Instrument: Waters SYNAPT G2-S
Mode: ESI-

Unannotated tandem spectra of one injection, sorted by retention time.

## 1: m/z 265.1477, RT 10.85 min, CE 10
strong (>30%): 96.957 184.054 210.076 265.144

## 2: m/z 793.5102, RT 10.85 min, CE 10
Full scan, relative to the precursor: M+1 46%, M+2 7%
strong (>30%): 251.201 596.571 793.515
medium (5-30%): 250.188 279.237 280.238

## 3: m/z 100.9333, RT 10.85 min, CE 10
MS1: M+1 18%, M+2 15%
strong (>30%): 84.201

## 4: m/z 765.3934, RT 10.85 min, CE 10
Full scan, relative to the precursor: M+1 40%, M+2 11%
strong (>30%): 765.399
medium (5-30%): 627.743 635.346 717.576 718.574
weak (<5%): 207.066 399.751 411.152 496.211 523.275 567.745 568.268 593.326 628.521 631.258 636.328 636.338 637.735 662.840 682.937 684.334 718.591 719.568 719.585 729.716

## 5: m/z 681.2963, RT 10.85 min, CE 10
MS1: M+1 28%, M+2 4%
strong (>30%): 416.723 486.320 528.303 614.828 636.800 681.294
medium (5-30%): 671.205

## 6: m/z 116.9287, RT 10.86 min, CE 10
strong (>30%): 51.915 51.990 52.902 59.909 61.002 63.934 72.962 77.904 81.079 88.050 92.922 94.019 94.984 95.981 99.927 109.900 113.943 114.898 116.930

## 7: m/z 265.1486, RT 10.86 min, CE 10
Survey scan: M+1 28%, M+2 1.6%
strong (>30%): 265.146
medium (5-30%): 96.959 207.100 217.142 219.141 248.811

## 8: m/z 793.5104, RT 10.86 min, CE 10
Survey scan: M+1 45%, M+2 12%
strong (>30%): 252.203 277.218 793.512
medium (5-30%): 251.205 397.191 528.393 725.407 791.087

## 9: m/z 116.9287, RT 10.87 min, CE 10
strong (>30%): 70.418 100.925 116.930

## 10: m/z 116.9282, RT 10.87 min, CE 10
strong (>30%): 59.026 69.930 70.090 79.993 80.973 104.932 116.928
medium (5-30%): 61.927 62.957 71.883 74.906 77.084 77.998 82.064 82.929 89.011 101.001 109.097 109.861

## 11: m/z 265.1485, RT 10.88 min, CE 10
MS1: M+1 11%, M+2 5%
strong (>30%): 96.963 265.147

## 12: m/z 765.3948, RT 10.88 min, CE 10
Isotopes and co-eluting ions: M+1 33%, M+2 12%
strong (>30%): 234.946 283.263 474.841 520.993 567.807 572.440 580.083 582.881 624.834 636.329 678.379 717.617 719.586 720.604 722.706 747.421
medium (5-30%): 142.975 413.761 583.100 588.720 718.624 722.724 765.390

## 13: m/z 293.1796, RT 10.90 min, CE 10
strong (>30%): 96.957 96.964 159.892 293.176
medium (5-30%): 83.025 157.010 184.968 211.086 214.063 266.020

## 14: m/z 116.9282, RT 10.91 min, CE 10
strong (>30%): 116.929

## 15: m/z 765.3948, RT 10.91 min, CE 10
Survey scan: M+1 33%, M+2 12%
strong (>30%): 352.251 526.286 629.530 685.502 719.637
medium (5-30%): 446.832 449.382 718.611 765.388

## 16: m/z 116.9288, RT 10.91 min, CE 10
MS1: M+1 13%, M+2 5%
strong (>30%): 53.911 60.959 66.039 69.989 83.939 99.891 99.930 110.995 116.927
medium (5-30%): 51.962 54.033 55.087 56.021 63.989 67.892 69.085 95.019 96.013 101.926

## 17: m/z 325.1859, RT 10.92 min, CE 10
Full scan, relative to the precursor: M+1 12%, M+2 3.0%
strong (>30%): 325.182
medium (5-30%): 67.970 99.086 102.948 161.910 183.010 285.260 299.262

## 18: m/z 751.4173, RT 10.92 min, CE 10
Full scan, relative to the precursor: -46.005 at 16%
strong (>30%): 201.175 751.421
medium (5-30%): 137.958 175.990 199.172 378.131 450.006 509.227 509.238 537.563 597.227 607.326 705.404 705.421 706.427 708.692 725.360

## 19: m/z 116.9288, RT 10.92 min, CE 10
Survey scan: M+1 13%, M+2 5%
strong (>30%): 116.929
medium (5-30%): 100.923 100.926

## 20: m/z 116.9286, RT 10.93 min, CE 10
strong (>30%): 51.068 52.008 64.021 74.945 74.959 80.039 80.967 93.043 94.959 96.043 97.999 99.926 100.923 101.041 103.894 116.927

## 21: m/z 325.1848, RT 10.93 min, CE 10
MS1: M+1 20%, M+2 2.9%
strong (>30%): 183.012 243.839
medium (5-30%): 146.923 183.027 279.232 279.241 283.078 299.258 325.186

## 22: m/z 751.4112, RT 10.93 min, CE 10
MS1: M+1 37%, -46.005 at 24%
strong (>30%): 751.422
medium (5-30%): 115.150 213.186 316.782 437.972 509.224 537.064 538.285 558.792 566.346 567.438 573.975 607.331 646.165 654.996 657.076 667.680 705.406 707.543 708.472

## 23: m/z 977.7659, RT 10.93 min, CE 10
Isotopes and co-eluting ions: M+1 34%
strong (>30%): 506.830 599.122 757.333 839.657 885.975 934.695 977.752 977.769

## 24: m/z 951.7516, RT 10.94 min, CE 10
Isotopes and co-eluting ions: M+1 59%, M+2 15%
strong (>30%): 432.270 773.654 860.695 951.740 951.754
medium (5-30%): 534.231 552.261 572.350 596.729 718.496 783.614

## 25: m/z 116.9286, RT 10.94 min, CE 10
strong (>30%): 99.927 115.316 116.927
medium (5-30%): 101.844

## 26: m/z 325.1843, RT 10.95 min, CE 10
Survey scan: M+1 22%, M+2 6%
strong (>30%): 325.186
medium (5-30%): 79.958 98.964 119.053 221.006 281.246 297.258

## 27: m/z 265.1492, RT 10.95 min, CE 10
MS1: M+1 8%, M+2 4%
strong (>30%): 265.148
medium (5-30%): 264.156

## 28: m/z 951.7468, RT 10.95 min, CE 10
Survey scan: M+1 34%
strong (>30%): 846.747 951.752
medium (5-30%): 204.071 485.081 670.891 703.709 722.650 760.766 772.879 905.634 934.750

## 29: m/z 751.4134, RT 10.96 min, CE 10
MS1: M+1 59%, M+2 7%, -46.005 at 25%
strong (>30%): 214.188 388.089 425.171 490.797 622.359 704.675 706.409 751.421

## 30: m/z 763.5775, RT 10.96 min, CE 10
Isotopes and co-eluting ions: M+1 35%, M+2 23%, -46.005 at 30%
strong (>30%): 415.125 428.173 627.525 675.546 717.570 718.575 763.581
medium (5-30%): 478.874 561.739 603.115 617.805 628.779 718.593

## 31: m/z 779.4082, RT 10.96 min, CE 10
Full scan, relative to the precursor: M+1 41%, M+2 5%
strong (>30%): 281.250 361.126 659.510 710.214 726.777 732.611 736.577 779.407

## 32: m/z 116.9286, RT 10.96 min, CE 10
strong (>30%): 116.929

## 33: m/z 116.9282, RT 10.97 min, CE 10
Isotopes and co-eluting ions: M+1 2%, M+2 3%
strong (>30%): 53.966 56.917 77.889 87.933 96.036 99.928 100.925 100.931 116.926 116.930
medium (5-30%): 54.067 56.013 59.028 59.971 80.874 81.900 84.884 90.113 94.865 98.879 98.960 99.923 100.126 102.045 105.078 110.866 112.890

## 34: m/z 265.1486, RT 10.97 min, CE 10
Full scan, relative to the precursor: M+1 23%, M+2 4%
strong (>30%): 96.959 171.052 184.933 208.825 224.997 265.151

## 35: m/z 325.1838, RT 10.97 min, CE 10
strong (>30%): 325.188
medium (5-30%): 146.939 183.011 267.952 307.996

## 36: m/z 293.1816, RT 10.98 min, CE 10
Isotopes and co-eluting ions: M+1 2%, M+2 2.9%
strong (>30%): 293.179
medium (5-30%): 96.454 114.624 127.328 183.013

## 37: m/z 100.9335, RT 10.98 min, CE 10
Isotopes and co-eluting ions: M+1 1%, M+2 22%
strong (>30%): 100.929

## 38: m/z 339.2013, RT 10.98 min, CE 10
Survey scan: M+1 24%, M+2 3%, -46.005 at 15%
strong (>30%): 118.895 165.959 234.012 284.027

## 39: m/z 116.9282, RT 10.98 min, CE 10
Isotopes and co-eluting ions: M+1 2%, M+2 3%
strong (>30%): 99.924 116.929

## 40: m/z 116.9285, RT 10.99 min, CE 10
strong (>30%): 53.897 54.057 67.009 75.002 78.875 78.899 90.987 116.928
medium (5-30%): 62.094 63.935 65.950 76.879 80.981 83.056 88.998 89.018 90.906 95.937 96.891 99.923 99.930 108.871 110.035 111.873 115.094
